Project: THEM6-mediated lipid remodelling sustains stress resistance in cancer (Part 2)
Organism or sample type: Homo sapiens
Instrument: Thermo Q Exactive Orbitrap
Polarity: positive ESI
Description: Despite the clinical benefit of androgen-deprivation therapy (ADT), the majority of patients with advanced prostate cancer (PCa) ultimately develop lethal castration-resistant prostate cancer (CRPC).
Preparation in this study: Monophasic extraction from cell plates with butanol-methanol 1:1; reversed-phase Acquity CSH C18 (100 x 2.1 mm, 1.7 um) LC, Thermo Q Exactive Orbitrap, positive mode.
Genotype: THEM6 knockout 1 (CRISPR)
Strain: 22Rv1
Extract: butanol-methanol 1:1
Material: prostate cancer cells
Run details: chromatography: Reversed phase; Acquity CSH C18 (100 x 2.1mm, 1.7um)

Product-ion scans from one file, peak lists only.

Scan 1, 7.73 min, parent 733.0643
184.0732   1000
185.0766   41

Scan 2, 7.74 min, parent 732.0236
184.0733   1000

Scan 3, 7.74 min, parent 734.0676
184.0733   1000
185.0768   166

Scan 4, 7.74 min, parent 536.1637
149.0452   251
167.0554   173
239.0947   115
281.0495   241
299.0613   1000
344.9756   66
359.0300   58
415.0357   297
503.1074   123

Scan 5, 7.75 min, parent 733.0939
184.0732   1000
185.0767   53

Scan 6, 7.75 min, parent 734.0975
184.0731   1000
185.0766   173

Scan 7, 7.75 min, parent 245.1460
63.3491   718
65.4123   791
65.7399   856
75.2439   819
94.0207   853
112.1925   928
121.8124   1000
184.2210   862

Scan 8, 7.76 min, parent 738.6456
184.0733   1000

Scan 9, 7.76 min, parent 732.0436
184.0732   1000

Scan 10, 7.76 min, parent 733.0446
184.0732   1000
185.0767   53

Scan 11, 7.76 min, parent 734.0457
184.0733   1000
185.0768   161

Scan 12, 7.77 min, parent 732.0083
184.0730   1000

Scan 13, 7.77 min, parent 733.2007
184.0732   1000
185.0767   61

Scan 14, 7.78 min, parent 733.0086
184.0733   1000
185.0767   52

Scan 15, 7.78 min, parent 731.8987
184.0732   1000

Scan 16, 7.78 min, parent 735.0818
184.0733   1000
185.0768   286
186.0777   141

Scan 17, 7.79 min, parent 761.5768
95.0856   40
184.0732   394
185.0769   132
186.0780   89
577.5189   1000

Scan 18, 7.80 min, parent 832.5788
184.0732   1000
745.4685   44

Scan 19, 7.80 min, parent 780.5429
86.0965   282
146.9818   818
184.0732   56
575.5009   260
597.4837   1000
721.4727   491
780.5530   338

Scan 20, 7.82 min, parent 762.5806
95.0855   55
97.1011   41
184.0732   86
237.2207   46
577.5188   1000
578.5220   48

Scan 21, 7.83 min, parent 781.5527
146.9817   61
184.0733   1000
598.4890   51

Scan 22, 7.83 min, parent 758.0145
184.0732   1000

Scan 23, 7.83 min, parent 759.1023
184.0732   1000
185.0767   45

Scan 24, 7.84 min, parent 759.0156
184.0731   1000

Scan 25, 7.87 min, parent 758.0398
184.0732   1000

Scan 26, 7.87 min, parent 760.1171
184.0732   1000
185.0767   154

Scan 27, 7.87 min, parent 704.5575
184.0732   1000
185.0766   48

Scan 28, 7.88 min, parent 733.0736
184.0732   1000
185.0767   44

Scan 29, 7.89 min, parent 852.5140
98.0427   163
146.9815   426
384.6514   180
539.7896   209
571.4642   361
592.5349   813
695.4556   1000
740.3071   190
754.5311   740

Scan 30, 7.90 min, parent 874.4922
66.9734   84
86.0967   143
146.9821   373
283.0190   233
346.8597   121
458.9860   129
466.2333   111
571.4638   159
695.4590   568
754.5353   1000
824.5723   130

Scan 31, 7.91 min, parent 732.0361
184.0732   1000

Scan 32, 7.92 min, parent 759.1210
184.0734   1000
185.0768   46

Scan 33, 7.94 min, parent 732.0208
184.0733   1000

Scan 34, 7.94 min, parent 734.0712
184.0733   1000
185.0768   162

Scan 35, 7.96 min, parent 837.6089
80.8774   51
184.0733   1000
185.0763   222
186.0782   91
239.1731   50
368.1065   54
541.2607   59
541.7511   64
618.6939   56
653.5499   255
788.0507   69
797.3025   57
812.4335   63

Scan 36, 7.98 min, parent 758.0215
184.0732   1000

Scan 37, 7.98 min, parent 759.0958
184.0732   1000
185.0766   42

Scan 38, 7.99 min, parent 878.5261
146.9814   388
160.9218   162
250.2804   168
349.2178   181
387.4047   170
527.9353   188
597.4850   657
721.4728   293
780.5455   1000

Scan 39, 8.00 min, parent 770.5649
184.0731   1000

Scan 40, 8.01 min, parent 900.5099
102.0299   98
139.0608   94
146.9827   150
148.0232   100
474.7280   115
597.4802   385
721.4758   462
780.5558   1000

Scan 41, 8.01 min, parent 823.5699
71.0855   239
184.0733   220
310.9686   139
338.3222   126
563.5419   1000
564.5496   141

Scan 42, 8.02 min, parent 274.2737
88.0759   14
91.3675   21
152.1899   10
274.2738   1000

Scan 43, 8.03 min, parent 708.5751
184.0734   378
185.0773   143
186.0782   105
250.2522   74
262.2527   1000
528.5105   70
708.5766   131

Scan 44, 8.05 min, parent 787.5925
184.0733   1000
185.0769   328
186.0778   228
603.5339   282
787.5979   45

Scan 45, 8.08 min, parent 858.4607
129.8583   44
154.9717   44
184.0726   90
304.0433   40
472.8252   44
592.1092   48
760.4847   1000
772.1084   48

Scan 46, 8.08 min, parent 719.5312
184.0733   1000
185.0770   150
186.0777   58
576.5073   62
577.5078   64
578.5134   256

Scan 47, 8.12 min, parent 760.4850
184.0733   1000
185.0768   222
186.0777   75

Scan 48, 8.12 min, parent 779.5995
184.0733   1000
185.0771   171

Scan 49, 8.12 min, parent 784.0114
184.0733   1000

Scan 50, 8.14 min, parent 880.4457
91.9206   72
192.0758   83
203.1040   75
291.0362   80
291.8730   80
322.1009   81
359.1935   91
656.4180   91
760.4892   1000
766.6542   94
775.6271   105
782.8140   87

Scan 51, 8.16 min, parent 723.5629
184.0734   1000
185.0770   410
186.0776   315

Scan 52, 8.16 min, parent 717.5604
184.0733   928
185.0768   88
575.5035   89
576.5068   1000

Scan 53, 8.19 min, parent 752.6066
184.0733   1000

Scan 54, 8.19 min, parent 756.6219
86.0963   42
184.0734   1000
185.0769   313
186.0779   213

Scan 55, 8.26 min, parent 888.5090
64.8865   87
86.0965   158
96.0972   88
146.9820   214
167.8996   93
197.1451   111
200.2189   104
215.9323   92
585.4834   450
601.9549   130
709.4701   468
768.5529   1000

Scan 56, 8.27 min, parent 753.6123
184.0733   1000

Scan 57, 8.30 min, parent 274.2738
64.9665   7
274.2739   1000

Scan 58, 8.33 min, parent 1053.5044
286.9896   569
591.4764   68
933.5394   1000
1000.7223   86

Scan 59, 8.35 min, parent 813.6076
184.0733   1000
185.0767   345
186.0777   171
629.5499   102

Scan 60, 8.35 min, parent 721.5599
184.0732   1000
185.0769   334
186.0777   233
285.2426   63
286.2449   52
313.2732   82
314.2762   90
524.4745   127

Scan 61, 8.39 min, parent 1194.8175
217.8038   87
219.1737   97
297.0567   90
331.7108   91
391.2101   91
563.2275   1000
619.2866   514
675.3472   493
729.2956   582
731.4174   616
737.6175   99
787.4823   135
843.5231   148

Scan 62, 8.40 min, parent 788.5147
59.0607   795
64.0452   86
75.0241   91
118.0622   95
120.9660   224
164.0085   667
175.9366   99
184.0733   1000
186.0796   166
254.8014   90
280.1674   93
603.5293   526
647.5016   883
709.7670   108
745.4762   202

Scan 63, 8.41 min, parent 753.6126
184.0733   1000

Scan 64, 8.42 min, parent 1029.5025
110.0440   54
128.9190   63
286.9892   511
313.8221   56
377.8463   62
642.9965   74
882.8583   71
909.5401   1000
910.5045   74
1029.5057   231

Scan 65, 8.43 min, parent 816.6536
88.0762   42
88.1121   1000
184.0733   54
272.2488   48
525.5757   45
757.5093   59

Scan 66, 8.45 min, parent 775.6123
184.0733   1000
185.0770   312
186.0778   236

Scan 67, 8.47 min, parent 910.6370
286.9895   82
605.5495   1000

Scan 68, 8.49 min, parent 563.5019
57.0703   112
67.0544   146
71.0856   150
83.0855   204
95.0855   217
97.1016   107
100.0081   98
109.1012   151
209.1173   128
237.1126   203
248.0788   97
295.2482   101
323.3172   118
339.2920   134
399.7826   116
470.0728   111
512.4340   126
563.5042   1000

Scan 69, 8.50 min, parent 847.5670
74.0580   115
155.0105   329
184.0739   158
198.2503   165
341.3062   1000
409.2981   171
411.3079   169
427.3060   223
447.4018   176
508.6176   182
511.6132   162
812.2202   177

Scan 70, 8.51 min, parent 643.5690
56.0529   80
57.0703   86
61.9367   62
67.0541   86
81.0698   117
93.0701   144
95.0859   93
109.1013   112
121.1019   98
133.0856   94
166.8692   84
191.1801   100
478.3848   105
609.3170   93
643.5637   1000

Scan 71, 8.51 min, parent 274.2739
53.0529   7
170.8911   10
274.2739   1000

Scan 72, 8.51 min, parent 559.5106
67.0544   995
69.0338   720
69.0699   568
81.0700   940
83.0855   713
91.1130   375
95.0855   1000
107.0857   469
109.1012   602
135.1166   671
163.0719   519
167.1511   409
185.0262   413
305.2812   650
381.6566   474

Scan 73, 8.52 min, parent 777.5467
147.9180   32
184.0741   230
495.2943   133
523.3260   41
523.9142   33
777.5492   1000

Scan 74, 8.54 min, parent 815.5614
59.0606   238
85.9274   185
184.0738   849
331.8629   200
341.3057   397
342.3082   303
376.3797   210
630.5510   1000
